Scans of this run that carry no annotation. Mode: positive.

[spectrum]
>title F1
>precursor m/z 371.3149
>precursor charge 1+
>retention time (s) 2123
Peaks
355.0952 [2]
354.2064 [2]
353.3365 [29]
335.3339 [9]
329.1781 [12]
259.1641 [100]
241.0874 [29]
147.0131 [25]
128.9640 [27]
111.0168 [5]

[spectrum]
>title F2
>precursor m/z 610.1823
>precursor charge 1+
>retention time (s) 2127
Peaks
489.0528 [2]
418.9939 [7]
415.0351 [10]
400.9833 [9]
373.0790 [2]
355.0691 [100]
344.9753 [5]
299.0609 [20]
285.0089 [31]
281.0505 [11]
239.0943 [15]
225.0431 [3]
221.0839 [24]
167.0548 [6]
149.0445 [16]

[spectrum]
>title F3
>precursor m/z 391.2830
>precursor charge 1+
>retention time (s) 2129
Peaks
373.3275 [3]
279.7488 [4]
279.1461 [100]
261.1453 [17]
167.0265 [19]
148.9967 [85]
113.0811 [34]
71.0659 [12]

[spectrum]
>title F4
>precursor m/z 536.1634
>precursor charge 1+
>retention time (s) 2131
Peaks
503.1071 [3]
476.8700 [3]
417.8548 [2]
415.0354 [42]
359.0275 [16]
355.0680 [2]
344.9757 [20]
341.0170 [7]
326.9634 [3]
299.0610 [100]
281.0504 [56]
239.0947 [6]
225.0426 [3]
223.0630 [10]
221.0839 [10]
167.0550 [18]
149.0445 [50]

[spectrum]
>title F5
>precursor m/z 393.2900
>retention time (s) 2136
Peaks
376.3680 [32]
375.3735 [100]
374.7434 [6]
365.3687 [8]
357.4320 [14]
351.3695 [9]
350.2674 [4]
349.3129 [6]
347.3873 [4]
337.2897 [11]
336.0687 [4]
335.3130 [46]
332.7717 [3]
309.3016 [8]
308.0499 [4]
281.1179 [61]
280.1658 [24]
279.2223 [8]
277.2659 [4]
263.1912 [9]
262.2030 [4]
249.2895 [5]
239.2339 [9]
231.1415 [7]
179.2038 [4]
169.0228 [5]
168.0280 [11]
167.0636 [11]
154.9911 [11]
151.0822 [27]
150.0212 [28]
149.0018 [38]
123.1637 [8]
113.0798 [15]
109.1137 [7]
71.0202 [7]

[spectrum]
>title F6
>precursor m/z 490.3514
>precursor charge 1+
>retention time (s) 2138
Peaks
473.2752 [100]
455.4465 [16]
434.3544 [3]
432.4168 [4]
431.1506 [3]
405.9797 [2]
405.1200 [3]
371.2031 [3]
347.1417 [2]
329.1194 [17]
151.0539 [8]

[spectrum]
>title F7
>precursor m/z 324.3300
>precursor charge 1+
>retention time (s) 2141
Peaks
307.9648 [3]
307.2944 [100]
289.2910 [47]
282.3236 [14]
268.3137 [7]
264.1809 [3]
254.1872 [6]
251.2886 [2]
240.2729 [8]
239.2890 [2]
226.1560 [5]
212.2118 [6]
205.2454 [2]
191.1895 [3]
184.1949 [2]
170.1769 [2]
163.1758 [2]
156.1211 [3]
153.1164 [2]
149.1432 [3]
142.0970 [2]
111.1335 [4]
109.0958 [2]
97.1300 [3]

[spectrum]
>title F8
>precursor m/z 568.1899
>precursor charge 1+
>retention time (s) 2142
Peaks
559.6830 [21]
551.5372 [44]
550.6524 [50]
549.7531 [25]
546.9421 [3]
532.4783 [6]
524.5367 [4]
523.6609 [6]
522.5910 [5]
519.2580 [100]
517.5486 [3]
512.9026 [5]
511.6179 [12]
510.3792 [19]
509.2285 [4]
508.1758 [25]
503.1739 [5]
496.8747 [4]
491.0155 [5]
487.5242 [4]
484.9763 [4]
484.0182 [4]
483.3672 [11]
482.7664 [5]
466.9112 [3]
463.4242 [4]
458.8801 [5]
453.1364 [5]
449.5296 [7]
429.4093 [5]
419.1530 [4]
410.4089 [5]
381.3559 [5]
371.2557 [38]
355.2229 [5]
323.3489 [3]

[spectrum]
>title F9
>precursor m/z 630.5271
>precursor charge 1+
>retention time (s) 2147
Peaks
614.4257 [2]
613.4738 [7]
573.3842 [3]
571.3890 [2]
547.1422 [2]
545.6721 [3]
520.4653 [3]
519.4684 [100]
518.4740 [26]
477.4771 [7]
476.4313 [11]
475.4792 [3]
364.2905 [3]

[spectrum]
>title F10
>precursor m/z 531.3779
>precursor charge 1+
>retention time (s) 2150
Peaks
475.2572 [22]
433.2497 [47]
419.1971 [57]
377.1864 [100]
363.1408 [8]
356.9304 [9]
321.1248 [8]
301.9104 [19]
300.9099 [19]
285.1422 [5]
264.9139 [11]
227.0815 [9]
175.1850 [5]
128.9536 [6]
117.9850 [4]

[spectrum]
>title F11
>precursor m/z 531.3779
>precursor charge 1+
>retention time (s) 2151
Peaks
514.1086 [13]
513.3307 [21]
496.2981 [3]
489.5122 [5]
488.3884 [2]
487.2814 [6]
486.0970 [2]
475.2799 [100]
474.3577 [3]
473.3443 [5]
472.3537 [4]
471.1882 [8]
451.1685 [3]
447.0845 [6]
446.2495 [3]
433.5175 [2]
426.0661 [3]
419.1591 [7]
415.4701 [3]
391.2272 [3]
385.4767 [3]
369.2274 [2]
358.2941 [2]

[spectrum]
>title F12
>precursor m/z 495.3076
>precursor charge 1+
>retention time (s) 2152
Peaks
495.3063 [100]
486.0949 [1]
453.2180 [15]
448.4498 [15]
411.1708 [30]
407.0870 [1]
369.1232 [15]
306.2940 [1]
263.2581 [1]
257.1516 [3]
234.0274 [1]
165.1214 [1]
154.1598 [2]
140.1426 [1]
128.9522 [2]
117.8954 [1]
109.1002 [1]

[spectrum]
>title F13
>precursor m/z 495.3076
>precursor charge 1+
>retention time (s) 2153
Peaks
487.3163 [3]
478.3385 [13]
477.3835 [37]
476.7464 [4]
465.3021 [2]
463.5204 [2]
461.0216 [4]
459.4677 [4]
454.2681 [7]
453.1923 [91]
449.3783 [10]
448.4801 [100]
439.2818 [4]
438.2249 [2]
437.2886 [11]
436.1659 [3]
435.3011 [9]
421.4077 [2]
413.3528 [5]
411.2400 [5]
410.1270 [7]
398.4563 [9]
396.4062 [3]
389.4490 [3]
375.0854 [4]
365.9417 [2]
301.0692 [3]
281.1906 [2]
258.1023 [2]
257.3016 [2]
197.2187 [2]

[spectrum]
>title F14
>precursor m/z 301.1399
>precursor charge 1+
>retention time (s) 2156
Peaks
286.1617 [5]
284.1461 [44]
283.2173 [100]
269.2548 [6]
259.1643 [13]
258.2440 [6]
245.1730 [14]
243.1555 [43]
242.1826 [35]
241.2486 [36]
240.2952 [69]
238.2141 [7]
231.2835 [4]
227.2711 [7]
223.0663 [5]
217.1955 [15]
201.2066 [6]
200.2311 [6]
187.1540 [7]
181.0984 [20]
170.0630 [6]
169.1134 [5]
163.1263 [12]
155.1702 [10]
122.9904 [11]

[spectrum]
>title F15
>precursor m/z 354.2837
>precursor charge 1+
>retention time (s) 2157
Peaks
337.3153 [38]
336.3503 [19]
335.3700 [4]
326.3903 [13]
324.3692 [8]
264.3167 [7]
194.1825 [2]
192.1985 [2]
175.0733 [65]
103.0366 [100]

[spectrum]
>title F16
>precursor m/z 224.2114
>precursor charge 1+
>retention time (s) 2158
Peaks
207.2444 [13]
206.1184 [10]
182.1776 [8]
181.1278 [10]
180.1877 [4]
178.0624 [4]
168.0934 [2]
167.1385 [31]
166.1395 [5]
165.1109 [5]
164.2023 [18]
154.0158 [2]
153.1342 [2]
152.0894 [83]
141.1635 [9]
139.0833 [3]
138.1485 [72]
127.1288 [10]
125.0762 [5]
124.0697 [100]
113.1225 [6]
112.1422 [6]
110.0997 [33]

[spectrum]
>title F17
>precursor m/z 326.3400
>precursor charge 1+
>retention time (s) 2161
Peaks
309.3230 [39]
308.2738 [100]
298.2682 [13]
291.2054 [17]
285.2659 [6]
284.2469 [54]
280.2888 [4]
269.2858 [11]
268.1315 [6]
267.2527 [9]
266.1645 [36]
264.0179 [7]
251.1170 [25]
250.1448 [6]
248.2852 [6]
242.2992 [13]
239.2230 [7]
225.2060 [16]
209.9413 [4]
195.8830 [4]
193.1913 [5]
186.1876 [4]
184.1917 [6]
183.2213 [12]
178.1488 [5]
175.0214 [7]
170.0985 [6]
166.9985 [5]
166.1342 [6]
149.1813 [5]
141.1372 [5]
138.1491 [5]
111.0944 [5]
95.0860 [4]
88.0545 [8]
71.0500 [5]

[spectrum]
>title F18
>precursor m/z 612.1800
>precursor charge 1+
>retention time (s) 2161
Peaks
491.0591 [3]
420.9904 [9]
419.9966 [3]
418.9894 [3]
417.0325 [13]
415.0358 [4]
402.9828 [11]
400.9851 [3]
375.0755 [2]
357.0664 [100]
356.0691 [39]
355.0691 [66]
346.9724 [2]
345.9701 [2]
344.9766 [3]
301.0584 [15]
300.0609 [9]
299.0609 [19]
295.3026 [2]
287.0066 [21]
286.0109 [9]
285.0087 [24]
283.0482 [9]
281.0503 [10]
241.0910 [5]
240.0943 [4]
239.0945 [18]
225.0434 [3]
223.0802 [9]
222.0839 [9]
221.0836 [29]
219.8043 [2]
167.0553 [7]
151.0421 [2]
149.0443 [24]
106.9040 [3]

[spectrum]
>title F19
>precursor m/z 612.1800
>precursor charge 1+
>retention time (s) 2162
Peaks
595.4720 [17]
594.6274 [13]
593.8782 [3]
579.1768 [9]
555.3800 [2]
554.2640 [3]
551.9706 [2]
549.5124 [3]
527.1992 [5]
496.5493 [2]
481.5143 [3]
451.0030 [5]
417.1666 [3]
373.1898 [7]
372.1721 [2]
371.0767 [3]
357.9877 [4]
357.0967 [100]
356.1421 [39]
355.1295 [60]
283.0888 [6]
281.1561 [3]
221.1094 [3]

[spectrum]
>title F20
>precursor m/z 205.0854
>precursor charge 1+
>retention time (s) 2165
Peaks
188.1276 [27]
177.1250 [8]
175.1075 [14]
163.1409 [27]
161.1295 [12]
159.1104 [16]
149.1557 [100]
147.0255 [35]
144.8304 [4]
144.1025 [4]
134.8366 [38]
123.0919 [5]
97.0878 [9]
94.9168 [9]

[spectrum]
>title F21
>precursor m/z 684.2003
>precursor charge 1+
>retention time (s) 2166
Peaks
643.9977 [2]
475.0029 [4]
429.0881 [31]
418.9950 [7]
400.9838 [7]
373.0682 [2]
359.0276 [100]
355.0689 [61]
341.0168 [44]
299.0609 [12]
295.1022 [5]
285.0085 [17]
281.0503 [11]
239.0943 [19]
225.0423 [26]
223.0638 [6]
221.0836 [31]
167.0546 [9]
149.0445 [23]
133.0855 [5]

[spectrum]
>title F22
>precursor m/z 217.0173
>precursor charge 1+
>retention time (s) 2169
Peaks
200.1465 [6]
199.2025 [100]
185.2053 [8]
183.2259 [4]
176.1722 [35]
175.1214 [13]
173.1580 [24]
159.1641 [5]
158.0659 [39]
157.1126 [77]
156.1030 [3]
155.1596 [20]
146.1751 [2]
115.0908 [9]
111.0751 [3]

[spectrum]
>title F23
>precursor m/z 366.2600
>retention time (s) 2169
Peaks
366.2652 [16]
357.0424 [6]
348.3461 [69]
348.2602 [6]
347.3410 [100]
324.3622 [13]
320.3096 [5]
283.8602 [5]
235.2366 [5]
226.8250 [5]
195.1354 [5]
112.9378 [4]
91.9786 [6]

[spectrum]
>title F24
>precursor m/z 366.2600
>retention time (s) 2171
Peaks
349.3912 [16]
348.3869 [100]
331.3444 [6]
324.3784 [24]
323.1389 [9]
321.9658 [13]
321.1733 [4]
320.3737 [4]
310.2410 [7]
309.2297 [7]
308.2820 [14]
307.1006 [7]
306.1328 [17]
303.2424 [6]
296.3546 [4]
294.2963 [10]
293.0009 [7]
280.9549 [5]
279.2088 [4]
275.2766 [3]
267.3304 [4]
249.2890 [3]
239.2745 [5]
226.1848 [3]
216.1947 [5]
209.2603 [3]
207.1670 [4]
200.0992 [4]
194.1671 [5]
193.1720 [6]
184.1956 [3]
165.1154 [3]
152.1978 [4]
138.1208 [3]
123.0903 [3]
111.0197 [4]

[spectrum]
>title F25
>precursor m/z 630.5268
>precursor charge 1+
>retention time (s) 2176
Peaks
615.5869 [2]
613.5676 [3]
612.5353 [4]
544.5799 [6]
543.6216 [2]
519.4304 [4]
518.5170 [100]
517.5232 [12]
488.5435 [3]
476.5072 [10]
475.4641 [8]
432.3846 [7]
431.4386 [3]

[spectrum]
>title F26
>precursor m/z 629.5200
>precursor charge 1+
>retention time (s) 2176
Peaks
629.5182 [100]
614.4927 [4]
557.4745 [6]
556.4714 [3]
555.4615 [3]
543.4602 [25]
528.4412 [2]
517.3954 [66]
500.4064 [7]
487.3969 [10]
475.3975 [48]
461.3323 [8]
445.3513 [2]
444.3429 [4]
431.3354 [93]
430.3273 [2]
388.2820 [6]
364.2825 [4]
363.2727 [20]
140.1426 [2]
140.1065 [8]
98.0962 [4]

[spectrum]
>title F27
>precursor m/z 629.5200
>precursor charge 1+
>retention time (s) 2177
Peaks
612.5864 [4]
611.4866 [2]
599.6838 [3]
573.5273 [2]
544.1671 [2]
543.4831 [18]
518.1501 [6]
517.4496 [100]
487.4628 [8]
475.4717 [7]
461.4556 [6]
431.4007 [24]
364.3286 [4]

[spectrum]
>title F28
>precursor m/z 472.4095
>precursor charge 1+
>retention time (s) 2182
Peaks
472.4097 [15]
455.9914 [7]
455.1371 [100]
453.9112 [22]
437.4363 [9]
428.2182 [6]
421.3627 [5]
419.3814 [4]
416.3638 [3]
415.2561 [7]
414.3744 [20]
413.2014 [6]
412.3281 [6]
409.0185 [4]
403.3583 [3]
399.4134 [9]
398.4709 [6]
394.3813 [4]
388.0686 [9]
387.2413 [25]
385.2699 [5]
370.6940 [4]
369.1724 [5]
367.2769 [4]
352.7332 [3]
348.6915 [4]
337.2654 [4]
333.3851 [3]
331.3716 [3]
328.3368 [5]
313.1206 [4]
306.7047 [4]
224.2283 [4]
211.2286 [4]
175.1669 [6]
103.1311 [4]

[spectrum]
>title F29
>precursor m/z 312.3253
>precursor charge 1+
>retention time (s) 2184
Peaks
298.2774 [4]
295.1695 [34]
294.3351 [100]
285.2355 [4]
278.1802 [13]
270.2804 [49]
269.0370 [5]
259.3195 [2]
257.1743 [11]
255.2785 [5]
252.2606 [23]
239.3029 [6]
234.2378 [18]
229.2019 [7]
227.1495 [26]
226.2862 [4]
220.2213 [3]
216.1369 [11]
210.1116 [9]
209.1429 [3]
206.0928 [4]
185.0861 [3]
183.1980 [3]
181.2053 [5]
166.9314 [3]
161.0483 [3]
143.1112 [4]
140.1470 [5]
136.1199 [7]
131.0341 [3]
121.1267 [3]
112.1159 [2]
97.1231 [3]

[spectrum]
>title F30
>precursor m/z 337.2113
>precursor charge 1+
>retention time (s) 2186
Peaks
328.3466 [4]
320.3054 [22]
319.2953 [100]
309.2279 [4]
301.3478 [28]
295.1971 [7]
293.3055 [7]
291.2967 [5]
281.2245 [11]
280.1345 [4]
279.2086 [13]
278.0406 [4]
277.2213 [14]
275.3429 [4]
267.2527 [4]
265.2995 [4]
263.1443 [7]
261.2644 [4]
253.1992 [7]
235.1974 [3]
217.0314 [3]
211.1124 [3]
207.1894 [6]
199.1273 [5]
193.1743 [12]
179.1343 [4]
165.1739 [7]
153.1746 [4]
151.1683 [12]
139.0762 [8]
137.1754 [6]
127.0692 [6]
125.1277 [9]
123.1379 [8]
119.0686 [5]
109.0668 [4]

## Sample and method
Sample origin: Homo sapiens
Instrument: LTQ Orbitrap Velos
Study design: Primary human airway epithelial cells were infected with icMERS-CoV or mock-infected and collected over a time course (0 to 48 h) for lipidomics. The design allows comparison of infected versus mock cells at matched time points.
Sample: treatment: mock infection; material: primary human airway epithelial cells; time: 48 h; extract: MPLEx chloroform/methanol, organic phase; method: lipidomics, positive mode, LTQ Orbitrap Velos, HSS T3 column
Data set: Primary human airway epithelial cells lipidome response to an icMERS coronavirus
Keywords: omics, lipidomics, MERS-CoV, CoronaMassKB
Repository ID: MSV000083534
